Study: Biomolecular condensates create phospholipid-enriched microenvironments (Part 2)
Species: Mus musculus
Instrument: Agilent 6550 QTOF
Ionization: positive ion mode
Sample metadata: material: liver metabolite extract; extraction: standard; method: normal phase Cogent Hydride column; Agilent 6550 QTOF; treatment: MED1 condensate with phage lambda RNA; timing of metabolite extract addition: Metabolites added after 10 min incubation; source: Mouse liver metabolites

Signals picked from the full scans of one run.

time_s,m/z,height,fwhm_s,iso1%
34,391.2,5.1e4,3,-
35,650.1,3.1e5,4,22
35,371.3,1.5e5,3,37
35,679.1,1.4e5,5,25
35,129.1,1.0e5,5,-
35,978.1,8.1e4,4,43
35,149.0,8.0e4,19,-
35,691.0,6.4e4,5,28
35,392.3,5.7e4,5,27
35,966.2,4.4e4,4,-
35,363.3,4.2e4,4,-
36,293.1,8.0e6,41,11
36,317.1,1.2e6,7,11
36,346.0,4.8e5,8,14
36,419.1,3.0e5,16,28
36,609.1,2.6e5,16,23
36,89.1,2.0e5,4,-
36,662.1,1.6e5,5,25
36,235.1,1.3e5,19,11
36,638.1,1.1e5,18,28
36,160.1,8.9e4,41,-
36,451.1,8.0e4,14,27
36,187.1,7.6e4,5,-
36,433.1,7.5e4,17,26
36,420.1,7.1e4,16,38
36,925.2,6.6e4,9,35
36,342.0,6.1e4,11,23
36,954.1,6.1e4,14,34
36,327.3,6.0e4,5,26
36,271.2,5.4e4,4,24
36,327.2,4.8e4,6,32
36,110.1,4.8e4,16,-
36,325.3,4.5e4,4,-
36,229.1,4.1e4,17,22
36,437.1,4.0e4,10,-
36,355.0,4.0e4,13,-
37,292.1,1.8e5,8,-
37,382.0,4.7e4,16,-
38,307.1,3.4e6,24,12
38,297.2,7.3e4,12,27
38,283.2,7.0e4,10,-
39,89.1,2.2e5,17,-
39,313.3,9.1e4,18,-
39,313.2,5.6e4,7,-
40,269.2,1.1e5,8,13
40,257.2,6.3e4,9,-
40,200.1,4.7e4,22,-
41,255.2,1.0e5,43,-
42,201.1,4.5e5,17,16
42,186.1,4.2e4,19,-
42,199.2,4.0e4,43,21
44,299.2,9.0e4,25,19
44,283.2,7.6e4,17,-
44,341.3,6.3e4,19,-
44,299.2,6.1e4,16,27
45,292.1,1.6e5,34,-
45,269.2,1.1e5,19,-
45,313.3,9.4e4,17,-
45,269.2,8.9e4,19,-
45,327.3,7.1e4,30,-
45,213.2,7.0e4,43,19
45,257.2,6.5e4,17,-
45,301.2,5.9e4,17,-
45,355.3,5.2e4,18,-
45,339.3,4.2e4,16,-
45,338.3,4.2e4,38,-
46,227.2,8.9e4,43,20
47,61.0,5.8e4,18,-
47,901.2,4.3e4,18,-
48,295.1,1.5e5,41,12
48,255.2,8.4e4,17,25
48,131.1,5.8e4,42,-
48,237.1,4.5e4,42,-
49,264.1,7.7e4,41,-
49,297.3,7.7e4,18,28
52,491.3,7.1e4,9,-
52,300.3,4.1e4,17,-
54,646.3,5.2e4,11,33
54,660.3,4.8e4,11,32
55,336.3,5.7e4,10,-
55,492.3,3.9e4,7,-
56,415.2,1.1e5,42,32
56,313.3,9.0e4,6,22
56,380.3,8.4e4,9,24
56,460.3,8.1e4,9,26
56,341.3,6.5e4,24,-
56,341.3,5.6e4,24,-
57,424.4,1.5e5,7,16
57,432.2,5.6e4,42,-
57,452.4,5.6e4,8,31
57,425.4,5.0e4,9,-
57,381.3,4.3e4,23,21
58,297.3,8.5e4,22,-
58,327.3,7.8e4,26,-
58,496.4,7.6e4,6,31
58,655.3,5.3e4,24,23
58,346.3,4.5e4,27,-
59,468.4,2.1e5,6,28
59,251.0,2.1e5,8,-
59,297.3,8.5e4,22,-
59,545.3,7.6e4,5,-
59,355.3,5.8e4,23,-
59,343.3,4.9e4,29,-
59,276.2,4.8e4,41,22
60,512.4,2.1e5,4,29
60,475.3,6.8e4,10,31
60,540.4,6.5e4,5,33
60,492.3,6.0e4,8,33
60,229.1,4.3e4,27,-
61,504.3,1.9e6,5,29
61,487.3,3.7e5,5,29
61,556.4,1.7e5,4,29
61,532.4,1.1e5,7,40
61,600.5,1.0e5,4,-
61,546.4,5.7e4,5,37
61,565.3,5.1e4,6,49
61,584.5,5.1e4,5,-
61,564.4,4.8e4,3,-
61,628.5,4.0e4,3,-
62,644.5,5.7e4,4,-
63,269.2,1.1e5,16,-
63,257.2,6.6e4,12,-
63,243.2,6.2e4,39,-
63,181.1,4.1e4,7,-
64,300.3,4.3e4,14,-
65,60.0,1.3e5,45,-
65,609.1,5.1e4,13,27
65,346.3,4.7e4,5,-
67,313.3,9.5e4,12,23
68,271.2,8.1e4,42,-
68,496.3,6.1e4,9,32
68,884.5,4.6e4,6,-
69,385.3,9.3e4,8,37
69,297.3,8.5e4,15,31
69,327.2,8.1e4,5,20
69,849.5,4.4e4,7,54
69,372.3,4.3e4,44,28
69,388.3,4.2e4,29,-
70,313.3,1.1e5,8,20
70,241.2,9.7e4,42,24
70,257.2,7.5e4,16,19
70,195.1,5.3e4,42,-
70,229.1,5.1e4,16,-
70,287.2,4.8e4,42,-
70,332.2,4.3e4,28,24
70,325.3,4.3e4,40,27
70,260.2,4.2e4,40,23
70,239.2,4.0e4,42,26
71,255.2,1.1e5,26,-
71,299.3,9.8e4,18,-
71,257.2,5.9e4,12,24
71,330.3,5.7e4,42,23
71,311.3,5.3e4,43,32
71,246.2,5.2e4,41,-
71,371.3,5.0e4,14,26
71,370.3,4.9e4,42,-
71,374.3,4.6e4,43,27
71,328.3,4.5e4,37,-
71,342.3,4.5e4,42,-
71,286.2,4.4e4,15,-
71,243.2,4.4e4,7,-
71,358.3,4.3e4,42,28
71,357.3,4.2e4,43,36
72,241.2,1.1e5,43,21
72,285.2,1.0e5,42,20
72,353.2,7.9e4,43,-
72,311.3,6.6e4,43,26
72,243.2,6.2e4,42,25
72,314.3,5.2e4,42,-
72,329.1,4.8e4,11,32
72,353.3,4.0e4,31,-
73,331.1,1.4e5,15,13
73,269.2,1.2e5,12,24
73,315.1,1.1e5,13,15
73,327.3,9.1e4,7,-
73,227.2,8.4e4,42,-
73,283.2,8.3e4,37,25
73,283.3,8.3e4,29,25
73,285.2,8.1e4,42,25
73,271.2,7.8e4,40,20
73,341.3,7.8e4,19,20
73,213.1,7.1e4,42,20
73,59.1,7.1e4,42,-
73,315.3,6.4e4,43,26
73,301.2,6.3e4,26,17
73,355.3,6.2e4,13,31
73,325.3,6.0e4,42,23
73,329.3,5.3e4,42,29
73,343.3,4.9e4,15,30
73,346.3,4.8e4,10,24
73,369.3,4.8e4,43,27
73,300.3,4.7e4,13,-
73,344.3,4.6e4,43,26
73,199.1,4.6e4,42,-
73,360.3,4.5e4,28,-
73,123.1,4.5e4,43,-
73,383.4,4.2e4,43,-
73,316.3,4.2e4,20,-
73,209.2,4.0e4,43,-
73,225.1,4.0e4,42,-
73,356.3,3.9e4,43,-
73,259.2,3.9e4,41,-
74,500.3,8.9e4,7,30
74,339.3,6.2e4,28,20
75,464.3,1.7e5,8,29
75,482.3,6.7e4,8,32
76,853.4,1.7e5,5,54
76,792.6,1.0e5,8,58
76,914.4,6.4e4,5,55
77,869.4,4.4e6,7,58
77,927.4,2.3e5,8,58
77,801.6,2.2e5,8,55
79,663.5,3.9e6,7,46
79,885.4,2.5e6,8,59
79,902.4,6.8e5,8,60
79,680.5,2.2e5,7,47
79,1345.1,1.2e5,4,-
79,1345.6,1.1e5,5,29
79,1344.6,6.3e4,4,-
79,623.4,4.6e4,6,44
79,902.9,4.5e4,5,-
80,721.5,2.2e5,8,47
80,647.5,1.1e5,8,46
80,943.4,7.0e4,9,63
80,447.3,6.4e4,6,34
80,1177.5,5.9e4,10,68
80,637.3,5.9e4,8,36
81,654.3,1.5e5,8,37
81,473.3,1.0e5,5,39
81,708.5,4.0e4,9,50
82,420.3,2.4e5,6,24
82,442.3,5.5e4,6,28
83,579.5,1.4e5,4,-
83,149.0,9.1e4,6,-
83,438.3,8.6e4,5,22
83,313.1,7.5e4,5,-
83,561.5,7.4e4,4,-
83,325.3,6.4e4,6,21
83,281.2,5.1e4,10,-
83,163.1,5.0e4,9,-
83,279.2,4.4e4,9,-
83,294.2,4.1e4,6,-
84,502.3,1.3e6,5,31
84,485.3,1.1e6,5,29
84,543.3,2.4e5,5,35
84,327.1,8.5e4,5,32
84,337.2,6.0e4,5,-
84,530.3,5.9e4,4,38
84,325.2,4.2e4,6,32
85,452.3,5.0e5,5,24
85,392.3,1.5e5,6,-
86,393.3,1.5e7,6,24
86,376.3,6.4e6,6,21
86,751.5,3.1e5,5,46
86,768.5,9.8e4,4,47
86,414.2,4.6e4,5,-
87,434.3,1.6e5,6,28
87,366.4,1.4e5,5,27
87,198.2,1.2e5,4,-
87,421.3,8.4e4,10,28
87,401.3,6.2e4,7,31
87,193.2,4.0e4,6,-
88,338.3,8.3e6,8,23
88,226.2,1.1e6,6,16
88,675.7,9.7e5,7,47
88,228.2,7.8e5,6,15
88,244.2,4.1e5,6,14
88,208.2,1.8e5,6,-
88,209.2,1.5e5,5,16
88,444.4,1.1e5,5,-
88,334.3,8.2e4,3,35
88,337.3,7.7e4,4,-
88,191.1,7.4e4,6,-
88,254.2,6.2e4,7,-
88,173.1,5.8e4,4,-
88,321.3,4.8e4,6,-
88,771.6,3.9e4,4,-
88,256.2,3.9e4,5,-
89,399.2,1.1e5,6,-
89,310.3,1.1e5,8,-
89,242.2,5.1e4,15,-
89,673.7,4.8e4,7,49
89,410.3,4.5e4,3,-
90,352.3,1.6e6,5,22
90,415.2,2.0e5,10,25
90,364.3,4.0e4,4,-
91,336.3,1.7e6,4,22
91,387.2,9.5e5,6,24
91,404.2,4.5e5,6,25
91,432.2,1.1e5,9,31
91,445.2,9.0e4,6,30
91,348.3,6.3e4,3,33
91,297.2,6.0e4,5,-
92,333.3,6.6e4,5,-
92,412.4,6.5e4,7,30
92,319.3,5.9e4,6,25
92,105.1,4.0e4,6,-
93,272.2,3.7e5,5,19
93,368.3,1.8e5,9,31
93,448.4,1.1e5,4,29
93,386.3,5.9e4,5,-
94,370.3,3.6e5,7,26
94,417.3,1.0e5,7,31
94,422.4,9.3e4,6,36
94,297.2,6.9e4,9,24
94,400.3,6.5e4,6,29
94,269.2,6.5e4,13,24
94,325.3,4.5e4,13,26
94,311.3,4.4e4,14,34
94,298.3,4.3e4,7,-
95,394.4,3.1e5,6,28
95,350.3,1.5e5,9,26
95,377.3,1.1e5,6,-
95,492.4,9.3e4,4,-
95,533.3,9.0e4,7,-
95,420.3,6.9e4,4,-
95,269.2,6.1e4,8,25
95,255.2,5.8e4,13,-
95,297.3,5.2e4,8,32
95,241.2,5.1e4,13,-
95,353.2,5.1e4,19,-
95,283.2,5.0e4,11,-
95,384.3,4.9e4,11,-
95,227.2,4.8e4,10,-
95,313.3,4.4e4,22,-
95,408.4,4.3e4,6,23
95,327.3,3.9e4,14,36
96,372.3,1.9e5,5,23
96,256.2,1.1e5,6,21
96,386.3,1.1e5,8,-
96,438.4,1.0e5,3,-
96,300.3,8.4e4,5,31
96,255.2,7.8e4,10,-
96,508.5,5.4e4,4,-
96,280.3,5.3e4,6,-
96,341.3,5.1e4,128,-
96,258.2,4.2e4,14,-
96,165.1,4.1e4,8,-
97,380.3,6.8e4,4,22
97,458.3,5.4e4,6,40
98,228.2,1.1e6,6,14
98,420.3,2.0e5,4,-
98,466.4,1.5e5,4,32
98,382.0,1.2e5,20,14
98,211.2,7.2e4,7,-
98,536.4,5.5e4,3,-
98,193.2,5.5e4,6,-
98,283.1,5.2e4,10,-
98,286.2,4.6e4,7,-
98,384.0,4.4e4,20,-
99,452.4,7.3e4,5,25
99,401.2,4.9e4,5,-
100,438.4,5.4e5,5,26
100,214.2,1.2e5,5,16
100,59.1,9.9e4,10,-
100,552.5,8.5e4,4,-
100,281.2,5.0e4,15,-
100,542.4,4.2e4,4,-
101,251.0,5.8e5,9,2
101,181.0,2.0e5,4,-
101,424.4,1.4e5,5,11
101,502.4,7.3e4,4,-
101,198.1,6.6e4,4,-
101,648.4,5.7e4,5,41
101,359.3,5.1e4,8,-
101,200.2,4.9e4,4,-
101,239.1,4.5e4,3,-
101,425.4,4.2e4,5,-
102,482.4,6.4e5,4,29
102,510.4,1.7e5,4,29
102,468.4,1.3e5,4,-
102,464.3,1.2e5,6,31
102,396.3,1.1e5,5,30
102,288.3,7.8e4,3,-
102,496.4,7.4e4,4,29
102,540.4,6.1e4,11,-
102,387.3,4.6e4,10,-
103,526.4,5.7e5,4,30
103,315.1,5.7e5,8,12
103,570.5,4.8e5,4,34
103,440.3,1.7e5,3,26
103,210.1,1.7e5,4,-
103,512.4,1.6e5,5,-
103,554.5,1.2e5,3,-
103,556.4,1.1e5,3,-
103,516.2,1.1e5,6,28
103,598.5,1.1e5,4,39
103,656.5,4.6e4,3,-
104,533.3,1.9e6,4,28
104,480.3,1.2e6,4,28
104,498.3,6.5e5,4,32
104,516.3,4.9e5,4,30
104,577.5,4.4e5,4,39
104,603.5,4.3e5,3,44
104,792.6,2.7e5,4,-
104,462.3,2.7e5,4,30
104,575.5,2.1e5,4,-
104,554.3,1.7e5,4,-
104,549.5,1.6e5,3,-
104,539.3,1.0e5,4,-
